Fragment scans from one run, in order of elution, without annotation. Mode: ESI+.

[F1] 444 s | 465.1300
447.2487 100
429.3363 31
371.3060 27
187.0490 25
406.2849 19
345.3473 12
239.2535 11
299.0331 11
405.2397 11
384.2731 11
149.1657 9
291.2885 8
355.0630 8
311.2106 7

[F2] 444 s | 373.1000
357.0675 100
287.0067 86
268.9959 40
285.0095 20
286.0099 15
266.9984 10
283.0475 8
267.9980 7
341.0383 5
301.0590 5

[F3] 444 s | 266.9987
266.9998 100
227.9255 11
237.9212 6
145.1045 3
183.0916 2
129.0729 2
250.9663 2
122.0599 1
179.0339 1
209.9153 1
224.9780 1
141.9755 1

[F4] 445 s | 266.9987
249.2412 100
176.0044 71
231.2877 29
129.1009 29
123.0165 23
211.0634 23
207.0930 21
155.0226 17
168.9994 15
209.1423 12
195.1567 11
225.1457 11
153.0977 9
137.1121 9

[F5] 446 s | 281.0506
267.0118 100
221.0415 30
206.8946 27
121.1285 25
104.9933 21
234.8790 17
263.3273 15
198.0405 14
264.2191 10
125.1034 7
206.1642 5
264.9312 5

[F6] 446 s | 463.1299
445.2509 100
446.1992 41
297.2596 22
281.2606 11
371.1607 11
454.9258 10
298.1217 8
321.1943 6
222.8969 5
286.3465 5
403.2663 5
307.2126 4

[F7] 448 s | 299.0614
283.0488 100
248.9792 11
227.9244 10
140.0618 9
194.7805 7

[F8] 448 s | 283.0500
265.3280 100
267.1500 57
223.1548 33
211.0422 24
121.8992 24
177.1486 21
269.2961 20
88.8880 17
97.0212 16
205.0938 14
157.0603 10
154.8260 6
227.1828 4

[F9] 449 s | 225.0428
209.0291 100
211.0082 22

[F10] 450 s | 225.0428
208.9156 100
210.9268 13
207.0924 6

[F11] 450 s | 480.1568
463.4457 100
471.9016 64
462.1735 52
420.3961 44
411.1640 37
446.5233 35
438.8519 34
442.1363 33
137.0756 26
408.8130 26
434.3668 23
470.9286 17
268.3149 16
427.5118 16

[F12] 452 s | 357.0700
357.0676 100
287.0068 54
316.8582 28
268.9959 22
326.8536 16
285.0099 14
267.9682 10
286.0105 10
266.9996 8
268.0005 5
227.9251 5
341.0381 2

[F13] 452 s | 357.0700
268.9236 100
287.0097 33
268.1016 24
341.0515 21
266.9375 20
285.2164 17
339.1889 15
285.9980 6
270.2304 6
340.0353 4
283.1283 4

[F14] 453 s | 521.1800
503.4449 100
502.6074 75
461.2196 36
445.1432 33
447.2229 33
487.1237 29
264.1729 28
297.1057 22
489.0499 19
385.0738 19
504.3534 19
479.9341 19
363.2339 15
357.3503 14

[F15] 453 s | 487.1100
469.2844 100
460.6931 97
277.9759 89
371.2578 81
471.5190 81
468.2528 73
478.8875 68
281.2986 63
364.7964 63
470.3149 51
429.0032 42
159.9946 41
333.3801 38
339.2717 29

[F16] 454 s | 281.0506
263.2239 100
207.1983 91
105.0165 60
245.2478 55
206.1749 54
205.0835 54
139.1082 49
155.0114 27
125.1418 20
267.2791 16

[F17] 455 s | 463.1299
445.2685 100
446.1696 87
444.5054 67
455.4238 39
223.1320 29
431.3604 26
316.3596 22
395.1211 18
161.0954 14
343.3471 14
389.1980 13
227.0422 12
311.3778 12
385.2279 12

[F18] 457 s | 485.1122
467.2986 100
466.3675 34
425.1997 31
443.4135 25
359.1938 19
427.2681 19
458.9090 18
403.0259 16
468.2075 15
449.2589 14
299.8269 14
354.3046 13
407.9480 12
327.2134 12

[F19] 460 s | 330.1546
207.0511 100
268.1915 72
186.0822 37
269.2060 23
313.1749 18
272.1934 15
312.1512 12
270.0578 7
149.0675 5
320.9413 5
145.0733 5
189.0349 4
311.1865 4
295.0184 4

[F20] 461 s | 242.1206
224.1624 100
182.0188 76
225.1681 61
206.0732 21
140.8986 19
196.1859 15
212.8207 13
183.1248 12
198.9856 12
95.1250 12
218.9250 11
168.9183 11
79.1043 11
149.1267 10

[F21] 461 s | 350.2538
171.1201 100
143.0888 15
115.0938 14
350.2543 10
133.1044 8
218.1573 8
135.0837 5

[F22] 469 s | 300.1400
283.2536 100
282.1844 28
240.2867 28
254.2776 20
163.0059 18
281.3055 18
255.8376 18
123.9898 12
268.1953 11
123.0215 11
185.9254 8
172.1671 8
264.2673 7
223.0895 7

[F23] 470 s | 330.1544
207.0742 100
268.2703 76
185.9563 47
145.0790 23
312.1906 23
269.1816 19
313.1596 16
302.8270 15
272.2564 11
270.1893 9
271.2722 9
258.2836 8
255.2394 7
254.3114 6

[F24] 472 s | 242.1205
224.1709 100
182.1116 79
225.1696 23
223.1371 17
200.8571 16
200.1468 14
187.2070 12
172.1949 12
183.0783 8
196.0250 8
98.1368 8
114.0988 8
165.1612 7
179.0908 7

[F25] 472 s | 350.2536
171.1200 100
143.0888 14
115.0937 14
350.2541 10
133.1044 9
218.1572 8
135.0837 5

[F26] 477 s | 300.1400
283.1997 100
282.0503 61
239.9896 36
254.0420 31
263.9423 22
258.1525 20
226.2024 14
177.0999 11
270.1214 10
283.9880 10
194.8901 9
211.2352 8
242.2235 8
253.2097 7

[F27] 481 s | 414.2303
326.8851 100
397.2328 90
396.1909 87
395.2225 83
301.0607 70
357.0545 53
378.9930 28
328.9822 23
356.1992 20
344.9435 17
398.9992 15
329.8246 13
282.3101 13
277.8394 13

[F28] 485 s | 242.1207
182.0013 100
223.9657 98
225.0793 59
200.1973 33
183.0658 30
201.0745 22
156.1341 17
106.0156 17
207.1303 15
209.1600 14
172.1650 12
135.0345 7
167.1366 6
127.0552 6

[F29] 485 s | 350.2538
171.1201 100
143.0888 15
115.0938 14
350.2542 10
133.1044 8
218.1573 7
135.0838 4

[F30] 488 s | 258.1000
241.2036 100
198.9143 86
240.0913 79
110.9907 35
212.2307 32
168.0223 25
223.1482 20
216.9952 16
230.8174 16
153.9862 12
213.1364 11
185.8506 11
201.2070 9
229.2190 5

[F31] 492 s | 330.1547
207.0741 100
268.2726 47
186.1788 37
313.2669 24
312.2528 16
269.2652 14
145.0323 12
255.1714 9
272.1626 7
295.1930 7
271.3263 7
303.0851 7
187.2340 6
208.0175 6

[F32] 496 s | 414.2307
326.9850 100
397.2942 63
395.3069 53
396.3995 52
301.1416 48
345.0661 32
357.2008 24
354.1855 23
379.1045 13
329.0582 13
399.0468 13
326.2944 11
282.2565 11
372.9561 9

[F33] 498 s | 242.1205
224.1555 100
182.1015 37
223.1644 25
225.0899 24
200.8996 22
214.0461 20
200.2374 15
109.1115 14
184.0810 12
179.0744 11
207.1334 11
154.0415 9
180.0339 9
168.0674 8

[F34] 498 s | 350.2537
171.1200 100
143.0888 15
115.0938 13
350.2542 10
133.1044 8
218.1572 8
135.0837 5

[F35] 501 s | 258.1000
241.2064 100
240.2095 68
199.0221 42
198.2006 26
184.1569 25
217.2328 16
186.1474 15
181.0553 14
165.2086 12
216.0548 12
197.2009 11
241.8220 9
153.1704 9
170.1487 9

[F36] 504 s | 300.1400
283.2295 100
282.0512 58
300.1377 20
206.9496 16
272.3433 15
258.9299 12
170.0480 12
225.0202 10
137.0631 8
183.1911 7
202.0536 6
210.9399 6
226.0229 6
284.0696 5

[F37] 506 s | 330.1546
207.0649 100
186.0091 35
268.2685 32
313.1349 18
269.2736 10
258.0739 9
272.2266 8
145.0429 7
312.1843 7
187.1061 5
311.2927 5
270.9008 5
302.8738 5
255.1245 4

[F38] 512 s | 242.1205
224.1010 100
182.1112 42
225.2073 26
183.0915 23
169.1026 19
196.1360 14
200.0725 13
214.1020 11
135.0481 9
213.2362 9
165.1151 9
98.1078 9
200.9547 9
169.9357 8

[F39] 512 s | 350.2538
171.1201 100
143.0888 15
115.0938 14
350.2542 10
133.1044 9
218.1573 8
135.0837 5

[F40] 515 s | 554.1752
371.0898 100
536.8590 14
519.1807 14

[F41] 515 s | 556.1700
373.1135 100
371.1290 36
372.1432 30
521.2060 20
538.5338 14
436.1703 9
539.4566 7
480.2913 6
447.1840 6
357.0950 5
223.1004 5
283.1582 4

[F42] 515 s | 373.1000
287.0068 100
357.0676 94
268.9961 49
285.0099 32
286.0102 17
266.9978 15
283.0489 12
267.9992 9
301.0593 8
341.0372 6
270.9754 5
149.0450 5

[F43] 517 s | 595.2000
373.0525 100
443.3580 86
565.1275 81
510.2581 80
195.2207 75
568.0965 65
374.0794 54
560.9775 54
407.1766 53
563.7901 51
547.3610 49
342.2482 49
537.1077 49
579.1187 47

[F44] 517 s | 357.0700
357.0676 100
287.0067 74
268.9960 34
286.0099 28
285.0098 25
266.9988 14
267.9990 14
316.8580 11
326.8534 4
341.0360 3
267.9673 3

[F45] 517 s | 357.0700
268.9424 100
266.9849 43
286.9768 42
268.0141 21
285.0169 16
341.0257 14
285.9299 7
270.8685 5
339.6512 4

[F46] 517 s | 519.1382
281.0510 100
299.0612 77
149.0448 62
344.9768 27
326.9652 21
415.0367 19
221.0845 16
147.0656 14
341.0185 14
359.0299 12
225.0418 8
167.0551 6
223.0642 5
345.1161 4

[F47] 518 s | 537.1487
519.5503 100
520.1763 87
504.0627 83
518.7201 73
270.0005 64
477.2894 61
500.9725 49
437.2703 38
247.2089 30
512.4764 26
478.7098 26
438.0891 26
423.3258 25
527.8732 24

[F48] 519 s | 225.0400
209.0289 100
211.0078 22
207.0325 7

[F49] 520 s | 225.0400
208.9484 100
211.0792 17
207.1685 14
209.9896 5

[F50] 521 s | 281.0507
207.1165 100
263.2306 99
206.0409 58
245.1973 42
264.9653 15
149.0071 14
253.1341 13
267.2181 13
196.9986 12
115.0570 11
104.8996 10
179.0787 10
223.1446 7
222.0888 6

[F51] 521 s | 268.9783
227.9258 100
229.9237 79
252.9643 49
237.9211 44
239.9179 40
228.9258 23
253.9704 19
252.0935 18
232.9925 17
133.0310 17
253.9519 16
126.0040 15

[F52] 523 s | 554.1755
370.9864 100
519.0813 11
536.9246 11
354.9857 5

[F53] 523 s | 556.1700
373.1333 100
538.9189 39
372.2354 29
371.0856 25
521.1357 13
426.1744 8
296.2522 4
356.0879 4

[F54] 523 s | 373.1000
287.0067 100
357.0675 89
268.9964 46
285.0096 23
286.0096 17
283.0472 10
266.9982 10
267.9999 7
301.0594 7
341.0371 6
149.0460 6

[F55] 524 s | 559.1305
550.0631 100
541.2772 63
374.1404 39
375.0608 38
375.9599 14
287.1362 12
453.2508 12
371.2256 10
257.0837 10
366.4066 8
297.0840 8
474.8441 7
320.1404 6
550.9650 6

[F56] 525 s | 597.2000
551.5447 100
449.0809 91
521.5071 89
564.9854 75
375.0352 75
580.0171 72
343.1046 66
324.8895 63
370.9157 63
545.5712 60
372.1240 56
579.2463 54
562.1010 52
415.1722 51

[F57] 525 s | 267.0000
266.9992 100
250.9677 2
145.1040 1

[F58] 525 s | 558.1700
549.9952 100
373.2030 100
375.0849 82
548.9755 75
523.1296 27
541.2007 26
372.2701 21
495.2120 21
540.4534 20
163.1277 17
357.2305 17
413.1794 15
539.4489 14
499.2984 10

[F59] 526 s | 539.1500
269.9880 100
522.2128 82
111.0157 72
282.0250 62
475.8065 59
409.2304 50
505.7326 47
503.0430 47
265.1393 42
406.1521 38
333.2390 36
457.2741 34
521.0653 34
497.9477 33

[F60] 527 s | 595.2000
577.6689 100
564.0752 63
554.0938 50
191.0152 45
373.0789 37
265.7476 35
578.9958 34
341.1807 34
540.7588 32
535.2484 31
521.4732 31
534.4571 28
407.4766 23
465.5255 23

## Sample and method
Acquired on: LTQ Velos ETD
Run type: blank
Method: LC-MS/MS lipidomics positive mode
Data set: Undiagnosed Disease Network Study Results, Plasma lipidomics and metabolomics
